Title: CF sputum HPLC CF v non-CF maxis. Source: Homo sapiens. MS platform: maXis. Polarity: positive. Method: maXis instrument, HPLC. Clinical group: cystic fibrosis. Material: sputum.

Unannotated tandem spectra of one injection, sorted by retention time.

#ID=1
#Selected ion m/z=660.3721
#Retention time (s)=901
# mass/charge;abundance
187.1064;80
204.0992;97
215.1392;296
216.1383;105
217.1167;429
240.1282;75
244.1332;97
255.9708;83
256.1230;77
326.1390;77
345.1727;91
355.1983;125
384.1389;113
444.2076;321
454.2592;252
456.2384;86
457.2370;83
472.2772;999
473.2776;335
525.2661;91
529.2263;100
542.3241;80
543.2786;227
642.3381;94
642.3685;94
643.3549;91
646.2758;97
658.4252;80

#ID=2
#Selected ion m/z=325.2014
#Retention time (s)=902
# mass/charge;abundance
112.0866;106
113.0719;108
114.0556;247
115.0872;67
120.0810;999
121.0838;178
132.1027;74
136.0770;52
140.0811;49
149.0589;46
157.1076;130
166.0858;402
167.0888;46
173.1308;54
183.1493;126
210.1590;85
211.1493;56
225.1716;317
226.1761;88
236.1389;45
242.1977;83
253.1649;80
270.1898;44
282.1962;46
283.1768;63
299.2178;90
309.2026;70
310.2058;62

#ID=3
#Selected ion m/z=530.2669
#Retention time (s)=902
# mass/charge;abundance
120.0814;139
129.1026;207
132.1002;79
182.0827;91
185.0910;79
187.1443;85
199.1800;671
203.0991;104
213.0859;108
215.1381;442
217.1371;106
227.1788;162
229.1550;112
243.1348;120
263.1381;999
264.1420;182
267.1084;87
332.1916;81
335.6594;93
341.1464;158
398.1685;116
416.1763;102
434.2132;104
496.2628;87
504.2459;97
512.2269;87
528.2741;187
530.2739;104

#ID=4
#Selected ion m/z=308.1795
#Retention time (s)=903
# mass/charge;abundance
91.0538;71
107.0489;99
115.0851;94
119.0493;109
120.0818;194
123.0447;179
129.1016;679
130.1053;172
136.0753;999
137.0798;145
141.1026;151
142.0869;78
147.1118;118
156.1048;83
159.0768;77
165.0544;231
173.1281;205
174.1335;98
182.0803;92
187.1089;191
197.1272;82
201.1230;385
202.1251;92
226.1170;86
227.1222;107
244.1280;112
268.1749;73
287.2148;90

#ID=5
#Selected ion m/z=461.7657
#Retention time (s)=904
# mass/charge;abundance
120.0809;214
129.1032;294
132.1046;174
136.0761;443
165.0544;403
173.0882;154
182.0810;931
183.0804;224
186.1238;340
188.0676;159
197.1273;201
201.0879;249
201.1231;355
215.1391;999
216.1421;702
217.1444;229
228.1301;166
229.1190;211
229.1558;159
243.1342;360
247.1108;279
295.1655;216
297.1543;146
314.6730;375
357.2163;277
371.2201;186
404.2421;219
404.7461;166

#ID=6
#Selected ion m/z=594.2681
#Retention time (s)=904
# mass/charge;abundance
98.0239;142
110.0707;126
120.0797;195
129.1018;126
132.0772;799
143.1168;189
156.0775;201
159.0912;155
166.0861;224
171.1123;246
173.0925;144
183.1133;165
187.0718;216
188.0706;240
209.0546;330
215.1141;250
226.0819;720
227.0851;138
243.1096;999
244.1149;205
277.1172;350
283.1052;155
300.1318;378
325.1131;147
384.1559;151
394.1370;128
412.1479;167
424.2550;153

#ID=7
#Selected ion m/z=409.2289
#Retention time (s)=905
# mass/charge;abundance
102.0551;144
110.0716;72
120.0816;155
129.1033;417
132.1007;500
143.1184;99
146.0596;153
159.0908;230
166.0862;101
167.0810;98
186.1226;229
188.0707;999
189.0739;107
195.0761;144
197.1280;148
199.0742;92
205.0967;229
206.1006;82
213.0867;208
215.1387;265
216.0961;121
231.0968;107
235.1200;185
241.0795;102
258.1440;80
272.1342;85
315.1693;99
367.1954;135

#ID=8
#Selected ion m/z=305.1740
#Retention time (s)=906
# mass/charge;abundance
120.0806;159
121.0827;38
127.0891;33
128.1084;73
129.1022;999
130.0997;49
136.0768;56
147.1138;70
153.0994;35
155.1189;42
156.1115;38
157.1387;36
166.0891;42
173.1284;521
174.1299;69
184.1098;107
191.0788;33
198.1217;56
201.1232;43
209.0912;323
226.1195;212
227.1129;39
234.1438;35
244.1276;142
245.1315;34
262.1428;37
277.1544;41
294.1824;80

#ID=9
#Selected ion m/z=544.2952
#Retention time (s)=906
# mass/charge;abundance
118.0862;92
120.0803;116
132.1015;79
136.0734;101
143.1192;85
146.0583;119
159.0914;271
183.1470;267
188.0697;999
189.0734;179
190.0803;75
203.1026;94
205.0969;714
206.1018;118
211.1453;72
215.1396;69
229.1529;169
230.1138;91
231.0986;83
245.0742;69
255.1081;69
309.1100;78
312.1610;75
318.1812;78
399.1974;76
405.8666;161
415.2326;140
428.2154;92

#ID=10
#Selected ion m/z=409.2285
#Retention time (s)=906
# mass/charge;abundance
101.0703;71
102.0549;65
120.0795;105
129.0655;103
129.1024;192
130.0611;82
132.1029;342
136.0759;94
143.1150;105
146.0602;170
159.0907;276
183.1476;94
186.1233;115
188.0705;999
189.0730;146
195.0761;127
201.1218;81
205.0970;239
213.0865;85
215.1387;106
226.1176;106
231.0957;140
255.1072;133
256.1171;82
297.1535;97
315.1625;86
353.1962;78
367.1951;169

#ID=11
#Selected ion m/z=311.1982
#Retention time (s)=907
# mass/charge;abundance
110.0716;484
111.0746;47
113.0695;47
120.0814;87
129.1015;100
136.0769;149
138.0668;98
142.0871;53
157.1333;647
158.1361;80
159.0758;69
162.1021;165
166.0607;544
181.1091;133
187.1068;100
201.1233;67
203.1382;61
207.1237;306
209.1035;432
215.1008;47
217.1119;49
219.0901;58
227.1134;121
235.1188;999
236.1217;101
287.1479;48
304.1751;91
306.1549;129

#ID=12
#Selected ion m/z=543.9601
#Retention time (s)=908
# mass/charge;abundance
120.0805;124
129.1039;45
132.0806;55
136.0738;74
143.1174;74
146.0593;50
148.0649;39
159.0917;208
171.1127;93
182.0787;74
183.1495;149
187.0878;68
188.0703;999
189.0727;109
203.0998;42
205.0965;532
206.1000;92
229.1523;79
255.1058;39
272.1354;50
318.1803;63
405.8720;144
406.2064;91
415.2338;98
416.2342;45
423.1914;46
435.2483;45
526.2804;46

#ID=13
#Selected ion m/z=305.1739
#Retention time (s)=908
# mass/charge;abundance
86.1030;68
101.1109;73
102.0534;70
110.0741;75
120.0818;344
128.1096;104
129.1031;999
130.1091;167
132.0806;73
136.0752;145
143.1153;90
147.1125;107
166.0895;85
172.0849;65
173.1286;315
183.1160;80
188.0697;78
201.1258;85
209.0919;301
226.1173;170
227.1031;75
229.1187;73
244.1312;293
245.1253;75
276.1739;85
277.1508;75
278.1662;80
294.1831;182

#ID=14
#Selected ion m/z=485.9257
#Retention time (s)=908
# mass/charge;abundance
102.0541;345
110.0721;235
120.0812;942
129.1032;265
130.0497;352
132.1025;208
136.0760;402
137.0797;198
159.0891;151
166.0856;999
167.0904;392
178.0586;168
183.1110;154
187.0710;292
188.0692;503
195.0862;221
197.1339;194
201.1261;248
215.1384;309
229.1213;181
229.1540;801
230.1609;198
231.1133;151
243.1354;164
277.1154;500
281.1134;258
375.2008;178
436.2667;332

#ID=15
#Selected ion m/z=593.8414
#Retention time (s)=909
# mass/charge;abundance
102.0545;108
118.0869;353
129.1014;413
183.1108;176
188.0697;137
201.1273;93
205.0975;210
229.1179;999
230.1195;233
240.0999;89
242.1829;95
247.1283;754
248.1324;93
258.1098;146
299.2052;87
340.1476;98
357.1785;92
359.1514;134
370.2417;254
375.1880;123
390.1731;116
461.7607;131
462.2642;104
470.7672;162
483.3289;300
527.2759;89
535.2870;290
535.7917;228

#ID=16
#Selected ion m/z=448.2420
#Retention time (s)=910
# mass/charge;abundance
110.0720;77
118.0831;92
120.0780;63
129.1012;111
132.1030;97
136.0751;50
146.0584;107
171.1141;44
173.1280;50
185.0900;91
187.1064;52
188.0702;704
189.0739;68
197.1265;47
201.1230;179
203.1026;999
204.1056;134
205.0977;253
206.0989;99
217.0796;52
217.1393;45
219.1325;147
229.1178;128
229.1529;101
245.0777;47
251.1474;54
315.1671;117
369.1762;81

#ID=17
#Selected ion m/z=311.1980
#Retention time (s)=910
# mass/charge;abundance
110.0716;539
120.0786;80
129.1034;246
132.1023;72
136.0794;91
138.0679;100
157.1333;966
158.1368;77
162.1040;110
166.0605;516
167.0668;91
181.1080;268
185.1281;79
187.1016;54
190.0968;55
203.1379;74
207.1243;329
209.1031;506
217.1077;57
219.0884;106
227.1161;61
235.1183;999
236.1210;171
237.0974;86
240.1333;108
287.1514;67
304.1782;70
306.1571;107

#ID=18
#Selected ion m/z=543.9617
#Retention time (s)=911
# mass/charge;abundance
120.0809;475
132.0821;90
132.1048;127
143.1167;359
144.1232;97
159.0910;277
171.1119;314
183.1488;144
187.1090;135
187.1469;138
188.0713;999
189.0719;292
201.1244;103
205.0983;681
211.1444;120
215.1347;155
272.1536;103
287.1409;157
318.1768;125
319.1839;185
367.1972;92
383.2323;92
405.8743;223
406.2045;150
415.2319;146
426.1993;127
434.9191;97
440.7421;110

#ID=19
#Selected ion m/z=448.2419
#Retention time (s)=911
# mass/charge;abundance
101.0706;60
110.0710;81
118.0864;91
120.0805;99
129.1038;82
132.1016;56
146.0609;71
155.0821;53
159.0737;62
173.1305;109
183.1449;58
188.0704;637
189.0749;176
201.1243;190
203.1026;999
204.1048;208
205.0972;361
219.1358;269
228.1348;74
229.1174;173
251.1510;54
287.1721;55
291.1335;59
312.1560;56
315.1628;119
316.1501;76
369.1729;77
446.2646;59

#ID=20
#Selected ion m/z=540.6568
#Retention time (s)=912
# mass/charge;abundance
120.0803;805
129.1028;136
132.0998;210
136.0765;737
137.0813;179
143.1172;959
144.1206;213
159.0908;222
171.1122;999
173.0909;166
188.0698;980
195.0798;148
203.1023;154
205.0968;780
218.1334;139
231.0968;219
258.1095;191
259.0941;385
273.1606;244
281.1520;724
282.1507;188
286.1332;136
294.1816;182
318.1793;204
404.1392;280
406.2041;139
434.9163;194
435.2510;163

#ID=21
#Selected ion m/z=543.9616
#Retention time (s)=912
# mass/charge;abundance
120.0802;373
121.0848;124
129.1007;160
136.0746;188
143.1183;571
144.1158;116
159.0918;361
171.1119;621
183.1476;138
187.1069;270
188.0702;999
189.0737;149
201.1239;146
205.0955;979
206.0974;152
211.1426;188
215.1028;171
229.1550;298
231.0997;132
243.1305;144
272.1634;450
299.1339;132
343.1544;132
344.1777;138
405.8680;185
415.2303;226
434.9196;132
435.2506;190

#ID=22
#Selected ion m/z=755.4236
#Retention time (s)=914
# mass/charge;abundance
133.0608;130
214.1200;212
229.1588;221
230.1145;673
231.1109;136
243.1085;174
294.1396;158
327.2019;303
342.1750;130
343.1969;566
344.2013;130
345.2000;120
368.1926;155
370.2392;133
398.2380;357
405.1802;117
413.2130;310
414.2190;164
438.2317;158
444.2108;123
481.2790;183
498.3029;310
499.2971;180
508.2747;161
509.2712;335
526.2972;999
527.3047;319
528.3110;123

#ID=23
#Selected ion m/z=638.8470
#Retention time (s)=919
# mass/charge;abundance
158.0916;179
166.0834;188
182.0818;222
203.1063;158
215.1402;359
233.0997;175
240.1359;171
243.1330;555
279.1329;188
286.1376;162
293.1110;162
339.2031;406
354.1696;179
357.2111;295
382.2059;999
383.2065;222
384.1961;260
389.6893;166
400.2157;495
436.2512;218
453.2820;179
464.2497;252
481.2809;384
499.2885;534
500.2846;175
518.2666;213
535.2864;222
553.3156;252

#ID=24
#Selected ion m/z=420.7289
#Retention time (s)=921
# mass/charge;abundance
116.0709;72
120.0807;542
129.1013;282
130.0868;80
136.0761;93
147.1133;203
158.0947;74
166.0859;365
176.1073;117
177.1036;132
197.1277;73
199.1794;157
202.0810;134
213.0890;107
217.1180;88
221.1280;999
222.1327;175
231.0994;147
241.0816;153
249.1232;124
277.1200;100
278.1531;200
284.1269;107
285.1139;72
287.1704;72
307.6799;85
315.1667;123
391.2374;76

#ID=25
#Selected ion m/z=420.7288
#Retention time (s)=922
# mass/charge;abundance
120.0811;441
129.1015;245
130.0859;129
147.1124;278
166.0861;372
176.1086;140
197.1292;131
199.1808;401
201.1217;103
202.0809;163
213.0865;116
221.1283;999
222.1307;141
227.1759;99
231.0982;216
241.0818;136
249.1217;117
259.0954;87
277.1223;128
278.1531;361
279.1545;95
284.1248;208
307.6814;224
308.1825;121
315.1673;153
331.2343;102
369.2155;115
397.2067;140

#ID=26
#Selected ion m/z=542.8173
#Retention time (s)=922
# mass/charge;abundance
110.0728;126
115.0875;156
118.0856;128
120.0806;221
129.1016;221
132.1005;237
168.0646;143
169.1005;159
173.0910;141
186.0823;159
187.1443;186
197.1302;138
199.1810;999
200.1828;194
203.1025;498
215.1411;362
216.1458;154
227.1754;511
228.1782;229
229.1181;148
229.1534;355
231.0978;848
232.0992;181
243.1324;136
260.1587;133
302.1323;327
325.1867;287
414.1983;179

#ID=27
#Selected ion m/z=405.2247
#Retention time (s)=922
# mass/charge;abundance
110.0717;165
120.0817;300
127.0858;54
129.1024;999
130.1051;112
136.0768;92
141.1041;38
143.1172;72
159.1128;34
166.0851;53
170.0631;45
173.1249;56
178.1349;41
185.0626;37
186.1295;34
187.1041;38
195.1127;53
201.1209;72
205.0962;41
222.1229;101
223.1071;41
223.1530;44
240.1331;109
241.1345;41
275.1260;37
277.1578;50
304.1638;53
372.1955;39

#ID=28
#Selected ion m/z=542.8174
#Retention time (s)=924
# mass/charge;abundance
118.0882;191
120.0802;209
129.1043;361
171.1104;177
185.0921;177
187.1051;155
187.1447;162
197.1313;173
199.1801;999
200.1841;256
203.1038;642
215.1381;541
217.1378;151
227.1743;440
229.1171;267
229.1544;602
231.0957;966
232.0999;245
249.1203;184
249.1591;220
272.1745;245
284.1216;162
300.1575;216
303.1642;216
314.1998;166
328.2267;177
336.1194;166
540.2951;155

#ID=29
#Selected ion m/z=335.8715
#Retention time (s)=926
# mass/charge;abundance
103.0541;159
110.0713;184
120.0806;999
129.1021;998
130.0634;93
130.0866;406
136.0757;276
147.1130;562
155.0824;89
159.0925;126
166.0869;200
175.0860;88
195.1147;96
201.1230;93
209.0922;211
217.0971;264
226.1175;368
227.1017;130
228.1058;102
229.1222;92
234.1220;244
244.1290;409
245.0915;156
260.1956;215
262.1179;123
328.1304;416
329.1311;95
329.2141;88

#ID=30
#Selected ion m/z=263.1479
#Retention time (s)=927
# mass/charge;abundance
103.0536;234
104.0527;65
109.0763;46
110.0717;116
114.0580;118
115.0872;46
116.0707;126
118.0674;44
120.0815;999
121.0833;114
121.1023;48
130.0505;59
133.1039;46
136.0737;63
139.0663;44
140.0057;51
142.0478;108
143.0512;51
146.0605;99
147.0637;88
151.1263;44
152.1068;44
160.0882;49
169.1324;72
187.0242;48
223.1269;55
229.1300;46
231.0631;63

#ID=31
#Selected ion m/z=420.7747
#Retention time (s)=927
# mass/charge;abundance
116.0730;99
118.0869;100
120.0816;177
129.1031;472
132.1022;94
136.0759;262
147.1123;179
148.1134;90
155.0802;125
182.0819;123
186.1242;127
188.0703;237
197.1286;128
199.1807;999
200.1830;151
221.1259;155
227.1748;302
284.1232;454
285.1260;109
307.6796;733
308.1782;179
331.2329;102
340.1932;142
355.1635;134
369.2077;195
369.2494;93
397.2082;166
398.2743;114

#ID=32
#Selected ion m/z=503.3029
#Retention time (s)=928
# mass/charge;abundance
116.0717;157
120.0811;309
129.1026;999
130.0873;255
132.1026;328
136.0771;219
147.1121;671
166.0848;210
182.0775;216
187.1063;180
201.1240;168
205.0964;261
215.1389;213
229.1187;213
229.1532;194
244.1265;208
249.1606;331
255.1067;292
258.1468;185
260.2006;253
273.1198;396
279.1357;180
286.1758;182
344.1928;247
372.1882;286
407.2663;180
494.7770;205
501.2524;177

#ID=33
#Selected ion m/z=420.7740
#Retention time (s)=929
# mass/charge;abundance
110.0712;135
120.0805;245
127.0877;116
129.1024;392
130.0876;93
132.1032;95
136.0753;219
147.1134;242
155.0828;92
186.1239;251
187.1103;95
188.0726;219
199.1805;999
200.1838;121
215.1412;106
218.1480;108
227.1054;97
227.1764;209
228.1795;95
270.1862;93
284.1231;418
285.1281;115
300.1549;92
307.6787;430
308.1811;200
331.2353;103
397.2098;183
398.2721;92

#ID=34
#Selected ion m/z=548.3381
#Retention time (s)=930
# mass/charge;abundance
129.1024;162
166.0870;192
187.1128;103
197.1244;122
199.1810;999
200.1829;212
201.1248;80
203.1010;108
215.1394;123
217.0775;80
227.1764;696
228.1776;186
229.1156;99
229.1529;192
230.1567;78
231.0992;166
244.1635;259
249.1602;169
261.0898;72
284.1983;85
289.1888;82
302.1369;89
322.1378;172
325.1847;106
328.2224;263
343.1954;77
439.2477;75
539.3209;77

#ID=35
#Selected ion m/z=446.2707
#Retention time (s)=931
# mass/charge;abundance
110.0704;142
120.0804;220
129.0659;272
129.1031;197
132.1008;186
136.0773;207
143.0815;341
153.0675;195
155.0820;159
155.1170;116
157.1075;116
170.0940;162
171.0766;318
173.1282;419
183.1130;282
188.1028;494
198.0863;999
199.0893;215
201.1239;225
203.1026;288
216.0983;343
217.0849;172
217.1134;118
231.1701;119
238.1170;159
253.1251;131
269.1613;212
270.1495;149

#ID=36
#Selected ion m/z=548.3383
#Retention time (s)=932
# mass/charge;abundance
110.0706;85
120.0796;222
132.1022;140
166.0851;82
187.1092;89
187.1467;84
199.1810;999
200.1814;137
201.1228;139
203.1002;130
215.1386;194
227.1755;827
228.1773;116
229.1528;84
231.0971;269
244.1656;156
249.1589;132
254.1483;101
302.1393;82
323.1292;84
328.2246;119
344.1845;89
384.1935;85
399.1832;85
439.2544;91
491.7847;92
539.3191;155
545.3116;82

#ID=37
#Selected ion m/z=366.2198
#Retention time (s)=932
# mass/charge;abundance
110.0721;55
120.0802;204
129.1027;463
130.0651;44
141.1004;58
147.1128;73
159.0919;214
170.0596;132
173.1291;999
174.1317;114
184.1112;43
186.1232;63
187.1037;44
187.1420;39
201.1219;116
217.1190;600
218.1219;110
226.1521;74
227.1529;45
233.1470;49
244.1645;139
254.1506;41
270.1594;89
283.1716;41
298.1541;224
299.1561;91
315.1817;89
345.2142;75

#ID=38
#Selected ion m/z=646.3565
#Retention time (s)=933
# mass/charge;abundance
102.0546;210
110.0717;230
118.0853;217
120.0810;208
129.1004;230
147.0766;186
187.1042;178
215.1376;230
223.1549;772
226.1184;369
227.1148;257
229.1535;176
231.1726;303
243.1338;203
251.1498;664
252.1002;305
269.1247;730
270.1086;349
273.1205;188
287.1348;447
360.2128;190
381.1408;340
398.1648;767
399.1529;772
416.1785;999
466.2281;237
494.2241;266
512.2435;203

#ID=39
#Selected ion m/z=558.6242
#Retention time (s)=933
# mass/charge;abundance
120.0817;99
132.0810;58
132.1021;79
155.0838;79
159.0913;204
160.0967;55
183.1483;101
188.0711;999
189.0799;86
205.0968;583
206.1003;55
211.1430;123
215.1391;85
227.1749;54
228.1401;68
229.1556;71
233.1496;62
274.1373;66
279.1325;168
280.1346;93
318.1786;58
336.1526;218
337.1614;68
367.1970;72
405.8764;55
406.2041;65
415.2352;86
544.2886;66

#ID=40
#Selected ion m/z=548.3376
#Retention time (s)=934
# mass/charge;abundance
120.0821;303
136.0766;250
147.0772;204
166.0870;265
182.0825;159
185.1273;166
187.1083;193
199.1804;999
200.1385;159
203.1067;231
215.1390;469
227.1753;783
229.1533;322
231.0953;170
231.1719;163
244.0936;178
244.1651;231
245.0749;155
249.1625;238
269.1227;155
316.1175;151
316.1479;204
325.1869;159
328.2196;163
355.2041;185
362.2087;166
369.1497;166
546.1734;155

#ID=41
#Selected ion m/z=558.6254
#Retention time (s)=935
# mass/charge;abundance
101.0717;85
116.0718;87
120.0823;95
130.0664;95
132.1016;133
155.0849;95
159.0906;316
160.0934;103
166.0536;105
183.1484;107
188.0711;999
189.0758;183
201.1215;97
205.0976;882
215.1371;228
225.1223;91
229.1554;117
230.1142;89
244.1268;105
279.1331;288
280.1340;91
336.1553;308
337.1598;117
343.1616;101
405.8748;135
415.2245;137
416.2358;109
538.2272;159

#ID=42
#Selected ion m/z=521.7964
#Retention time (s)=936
# mass/charge;abundance
102.0564;185
120.0662;358
136.0754;999
166.0854;97
201.1281;108
203.1015;122
215.1425;191
219.1346;330
230.0775;251
231.0600;97
233.1275;160
261.1241;163
277.1172;220
278.1305;111
279.1355;98
295.1304;117
317.1917;134
331.1875;193
342.0939;243
359.1191;345
380.7161;198
398.7215;205
399.2219;135
412.7205;198
413.2240;100
440.2522;232
440.7535;122
462.7562;187

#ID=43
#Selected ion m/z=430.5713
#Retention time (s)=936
# mass/charge;abundance
102.0559;157
110.0710;397
120.0806;999
129.1023;406
132.1014;152
136.0794;157
141.1016;202
159.1110;234
169.0972;284
173.1280;409
187.1061;311
189.1196;179
200.1044;152
201.1260;213
209.1038;182
215.1382;182
223.1535;520
227.1131;965
229.1195;247
229.1545;425
251.1502;885
252.1512;164
268.1667;218
298.1398;338
336.1655;175
397.2222;173
405.2227;179
419.2396;218

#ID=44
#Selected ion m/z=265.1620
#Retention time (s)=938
# mass/charge;abundance
93.0583;50
93.1293;59
103.0549;366
110.0240;48
110.0699;76
112.0351;61
113.0665;76
117.0731;59
118.0692;48
119.0667;69
120.0808;999
121.0850;173
125.0681;48
126.0550;50
127.0557;54
127.0995;59
129.0735;52
130.0459;56
131.0492;48
135.0908;54
145.0880;48
155.0423;50
158.0622;52
161.0909;54
164.0211;52
166.0839;76
183.1100;89
239.0844;54

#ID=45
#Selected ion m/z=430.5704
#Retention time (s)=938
# mass/charge;abundance
102.0561;333
110.0714;409
120.0817;999
129.1017;638
136.0740;642
159.1121;521
173.0948;213
173.1278;373
197.1260;221
200.1024;305
201.0872;413
201.1220;706
203.1375;209
215.1403;313
223.1536;642
227.1136;658
228.1340;233
229.1547;478
231.1180;217
231.1684;265
233.1510;393
251.1498;706
252.1512;321
298.1385;249
299.1753;325
326.1798;510
336.1673;221
405.2185;213

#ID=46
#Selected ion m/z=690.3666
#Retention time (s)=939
# mass/charge;abundance
157.1334;60
185.0923;105
185.1284;216
190.0508;48
233.0952;88
251.1050;169
256.1294;54
256.1656;70
268.1293;119
286.1394;141
310.1724;42
338.1400;53
339.1649;63
357.1759;61
387.2225;144
399.1697;111
417.1806;102
418.1837;38
435.1912;999
436.1939;243
437.1927;62
474.2513;37
488.2168;43
506.2273;233
507.2292;93
508.2221;55
523.2885;60
541.2957;39

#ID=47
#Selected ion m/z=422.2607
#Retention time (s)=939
# mass/charge;abundance
102.0549;275
110.0708;136
120.0822;164
127.0859;202
129.1031;535
132.1005;486
136.0761;235
143.1176;140
155.0809;275
173.0922;999
173.1289;286
182.0803;156
185.1648;122
186.1224;209
188.0683;113
197.1272;118
199.1812;115
201.0857;284
201.1229;136
205.1081;149
213.1612;129
215.1382;129
243.1386;153
274.1167;200
283.1383;118
285.1399;282
300.1669;204
413.2477;324

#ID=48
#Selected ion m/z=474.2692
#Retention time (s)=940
# mass/charge;abundance
118.0879;222
120.0812;522
129.1025;539
132.1011;234
133.0636;213
136.0756;464
155.0814;217
159.0869;247
171.0762;464
173.1264;230
183.1115;242
186.0907;222
197.1294;456
199.0715;493
200.1369;255
201.1228;376
215.1383;514
216.0986;999
226.0841;393
227.0680;213
228.1335;251
229.1187;222
229.1569;255
231.1754;313
244.0937;786
245.0778;234
249.0973;594
249.1562;698

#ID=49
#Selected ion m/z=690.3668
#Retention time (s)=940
# mass/charge;abundance
150.0595;44
157.0971;47
157.1340;55
169.0974;36
185.0916;181
185.1282;209
186.1288;38
215.1366;56
233.0957;133
251.1049;208
256.1304;55
256.1646;118
268.1283;166
286.1403;121
320.1253;49
353.2208;41
357.1764;72
387.2249;174
388.2305;47
399.1728;86
417.1809;77
435.1910;999
436.1922;268
437.1909;77
474.2562;57
506.2274;212
507.2328;60
571.3042;51

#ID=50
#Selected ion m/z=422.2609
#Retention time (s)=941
# mass/charge;abundance
102.0540;179
110.0719;100
120.0803;180
127.0875;115
129.1022;250
132.1018;517
136.0761;277
155.0814;196
166.0865;112
173.0915;999
173.1273;174
183.1500;145
185.1649;106
186.1223;177
197.1286;101
201.0857;633
201.1234;121
211.1462;112
213.1602;159
215.1396;107
239.1367;154
243.1334;162
274.1206;126
283.1388;152
285.1431;137
300.1643;241
396.2242;125
413.2498;230

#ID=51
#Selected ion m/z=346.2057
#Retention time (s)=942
# mass/charge;abundance
103.0548;121
110.0695;194
111.0545;123
113.1087;146
118.0872;241
120.0805;295
127.0866;152
129.1016;432
132.1029;219
138.0903;107
141.1027;382
142.0879;123
155.1193;126
156.1029;895
157.1034;320
157.1322;342
166.0866;174
169.0970;157
173.1308;157
183.1124;286
184.0979;356
185.1280;138
187.1055;126
187.1416;342
199.1091;129
201.1222;999
215.1391;112
229.1177;129
